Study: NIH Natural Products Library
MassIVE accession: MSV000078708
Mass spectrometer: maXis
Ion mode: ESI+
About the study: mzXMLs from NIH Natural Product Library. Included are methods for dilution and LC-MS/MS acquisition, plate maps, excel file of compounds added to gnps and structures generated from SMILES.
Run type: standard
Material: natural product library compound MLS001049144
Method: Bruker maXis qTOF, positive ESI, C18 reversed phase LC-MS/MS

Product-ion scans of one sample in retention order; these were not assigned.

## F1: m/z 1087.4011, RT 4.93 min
m/e | 255.114 | 427.120 | 552.202 | 552.688 | 554.209 | 555.204 | 555.297 | 556.206 | 557.206 | 558.205
RelativeIntensity | 2 | 2 | 2 | 2 | 1 | 100 | 1 | 37 | 11 | 3

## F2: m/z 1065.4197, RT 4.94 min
m/e | 273.100 | 274.104 | 297.076 | 356.141 | 404.145 | 405.138 | 433.145 | 555.205 | 556.197 | 557.226
RelativeIntensity | 100 | 27 | 23 | 31 | 93 | 26 | 25 | 46 | 32 | 36

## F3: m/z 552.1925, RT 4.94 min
m/e | 255.114 | 273.105 | 281.098 | 307.076 | 323.067 | 366.957 | 378.122 | 385.162 | 426.122 | 427.123
RelativeIntensity | 99 | 58 | 35 | 23 | 34 | 23 | 52 | 29 | 100 | 31

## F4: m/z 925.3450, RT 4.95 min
m/e | 320.932 | 392.147 | 555.207 | 556.212 | 557.207 | 565.969 | 677.964 | 789.987 | 922.010 | 923.020
RelativeIntensity | 6 | 8 | 33 | 25 | 8 | 7 | 12 | 11 | 100 | 35

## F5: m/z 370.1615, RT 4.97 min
m/e | 209.101 | 227.107 | 228.113 | 255.104 | 256.107 | 256.140 | 274.056 | 285.934 | 312.070 | 317.070
RelativeIntensity | 21 | 19 | 18 | 100 | 28 | 20 | 17 | 22 | 18 | 33

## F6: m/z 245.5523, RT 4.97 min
m/e | 130.075 | 171.000 | 184.999 | 194.003 | 198.019 | 199.009 | 203.009 | 203.098 | 211.923 | 241.027
RelativeIntensity | 34 | 62 | 40 | 37 | 38 | 46 | 100 | 36 | 43 | 41

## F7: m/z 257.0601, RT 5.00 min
m/e | 98.971 | 171.007 | 175.997 | 177.995 | 184.996 | 189.013 | 194.004 | 203.009 | 212.019 | 213.051
RelativeIntensity | 22 | 22 | 33 | 22 | 47 | 34 | 23 | 100 | 31 | 20

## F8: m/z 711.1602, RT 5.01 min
m/e | 316.084 | 335.055 | 337.067 | 338.074 | 367.047 | 375.112 | 382.067 | 389.041 | 397.090 | 398.097
RelativeIntensity | 9 | 10 | 61 | 17 | 9 | 6 | 14 | 6 | 100 | 17

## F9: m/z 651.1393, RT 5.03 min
m/e | 315.088 | 335.051 | 335.995 | 337.070 | 338.072 | 339.076 | 370.010 | 569.644 | 620.108 | 621.099
RelativeIntensity | 21 | 18 | 5 | 100 | 18 | 5 | 6 | 5 | 5 | 5

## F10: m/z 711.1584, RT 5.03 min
m/e | 337.069 | 338.077 | 353.038 | 369.309 | 394.190 | 397.092 | 397.981 | 398.082 | 398.124 | 667.093
RelativeIntensity | 42 | 25 | 22 | 17 | 18 | 100 | 34 | 45 | 17 | 17

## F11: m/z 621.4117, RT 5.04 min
m/e | 245.070 | 250.177 | 304.334 | 315.097 | 363.033 | 457.294 | 472.031 | 516.543 | 547.188 | 596.570
RelativeIntensity | 60 | 100 | 59 | 59 | 60 | 63 | 77 | 69 | 59 | 74

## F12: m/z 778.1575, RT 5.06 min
m/e | 158.956 | 277.009 | 285.013 | 335.049 | 337.072 | 365.281 | 442.111 | 464.089 | 465.090 | 466.078
RelativeIntensity | 19 | 19 | 19 | 18 | 28 | 17 | 18 | 100 | 43 | 77

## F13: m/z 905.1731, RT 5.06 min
m/e | 283.058 | 284.066 | 392.141 | 442.108 | 464.088 | 465.092 | 466.086 | 467.091 | 496.195 | 499.190
RelativeIntensity | 7 | 6 | 7 | 5 | 100 | 23 | 38 | 9 | 5 | 4

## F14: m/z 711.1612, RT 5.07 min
m/e | 171.114 | 315.136 | 337.065 | 338.066 | 392.146 | 397.087 | 442.116 | 476.005 | 488.082 | 491.020
RelativeIntensity | 42 | 49 | 100 | 42 | 48 | 96 | 50 | 44 | 63 | 50

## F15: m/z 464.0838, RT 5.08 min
m/e | 168.040 | 215.070 | 259.030 | 283.060 | 284.062 | 288.078 | 298.065 | 313.019 | 334.064 | 464.091
RelativeIntensity | 90 | 72 | 100 | 85 | 72 | 68 | 82 | 70 | 82 | 88

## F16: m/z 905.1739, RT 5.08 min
m/e | 166.043 | 187.078 | 283.059 | 396.094 | 442.102 | 444.102 | 464.090 | 465.092 | 466.085 | 467.087
RelativeIntensity | 3 | 3 | 8 | 2 | 6 | 4 | 100 | 31 | 32 | 7

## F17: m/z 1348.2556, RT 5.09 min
m/e | 283.053 | 442.120 | 444.106 | 464.088 | 465.091 | 466.085 | 467.085 | 468.099 | 486.072 | 908.170
RelativeIntensity | 4 | 3 | 3 | 100 | 30 | 44 | 11 | 4 | 5 | 4

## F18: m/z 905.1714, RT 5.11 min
m/e | 262.751 | 283.058 | 301.082 | 464.087 | 465.097 | 466.086 | 467.079 | 486.071 | 572.292 | 684.096
RelativeIntensity | 15 | 15 | 13 | 100 | 30 | 43 | 17 | 16 | 16 | 16

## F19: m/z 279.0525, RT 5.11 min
m/e | 118.063 | 120.017 | 130.015 | 139.022 | 140.965 | 148.028 | 157.034 | 184.031 | 203.073 | 234.004
RelativeIntensity | 55 | 59 | 55 | 72 | 60 | 98 | 86 | 55 | 100 | 97

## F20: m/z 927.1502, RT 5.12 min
m/e | 273.749 | 486.065 | 488.060 | 495.018 | 510.764 | 538.035 | 551.119 | 595.826 | 923.020 | 924.023
RelativeIntensity | 39 | 55 | 63 | 46 | 40 | 40 | 36 | 38 | 100 | 62

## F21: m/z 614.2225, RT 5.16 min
m/e | 217.085 | 245.081 | 246.083 | 289.056 | 307.069 | 330.130 | 371.105 | 455.073 | 506.094 | 576.113
RelativeIntensity | 68 | 100 | 16 | 19 | 15 | 21 | 17 | 14 | 15 | 19

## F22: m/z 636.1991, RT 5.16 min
m/e | 229.018 | 285.087 | 287.075 | 292.953 | 370.137 | 371.132 | 410.177 | 455.182 | 573.139 | 575.121
RelativeIntensity | 38 | 37 | 35 | 40 | 40 | 65 | 37 | 100 | 74 | 65

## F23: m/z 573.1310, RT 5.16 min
m/e | 187.021 | 254.014 | 300.051 | 306.072 | 324.127 | 329.091 | 362.089 | 431.101 | 554.873 | 573.137
RelativeIntensity | 25 | 33 | 48 | 89 | 38 | 24 | 25 | 24 | 25 | 100

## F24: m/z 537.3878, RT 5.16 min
m/e | 217.089 | 218.087 | 220.096 | 245.093 | 246.090 | 268.108 | 317.157 | 507.156 | 534.827 | 537.387
RelativeIntensity | 100 | 81 | 58 | 49 | 41 | 42 | 48 | 54 | 58 | 65

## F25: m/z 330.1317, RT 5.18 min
m/e | 118.838 | 119.075 | 174.058 | 189.086 | 196.035 | 217.089 | 218.086 | 225.977 | 227.968 | 244.099
RelativeIntensity | 16 | 14 | 16 | 17 | 15 | 100 | 26 | 22 | 18 | 17

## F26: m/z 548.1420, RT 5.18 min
m/e | 217.087 | 218.090 | 245.083 | 266.080 | 267.065 | 285.074 | 324.121 | 325.124 | 370.127 | 371.131
RelativeIntensity | 48 | 9 | 21 | 6 | 6 | 54 | 30 | 6 | 100 | 16

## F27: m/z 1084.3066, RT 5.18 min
m/e | 285.073 | 324.122 | 352.119 | 370.127 | 371.130 | 372.131 | 551.157 | 552.159 | 553.155 | 554.159
RelativeIntensity | 7 | 13 | 7 | 54 | 17 | 7 | 84 | 54 | 100 | 36

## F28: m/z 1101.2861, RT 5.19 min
m/e | 306.068 | 370.115 | 551.152 | 552.159 | 553.164 | 570.125 | 573.137 | 574.138 | 575.137 | 576.134
RelativeIntensity | 14 | 9 | 27 | 17 | 12 | 7 | 100 | 30 | 34 | 11

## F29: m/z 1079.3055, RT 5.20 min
m/e | 245.083 | 285.073 | 324.121 | 370.128 | 371.130 | 551.156 | 552.158 | 553.154 | 554.157 | 555.165
RelativeIntensity | 7 | 13 | 9 | 39 | 8 | 100 | 31 | 38 | 13 | 5

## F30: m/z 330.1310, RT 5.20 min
m/e | 130.075 | 139.024 | 144.084 | 179.051 | 189.087 | 217.086 | 218.084 | 219.078 | 232.074 | 267.177
RelativeIntensity | 32 | 24 | 23 | 26 | 26 | 100 | 29 | 24 | 27 | 26
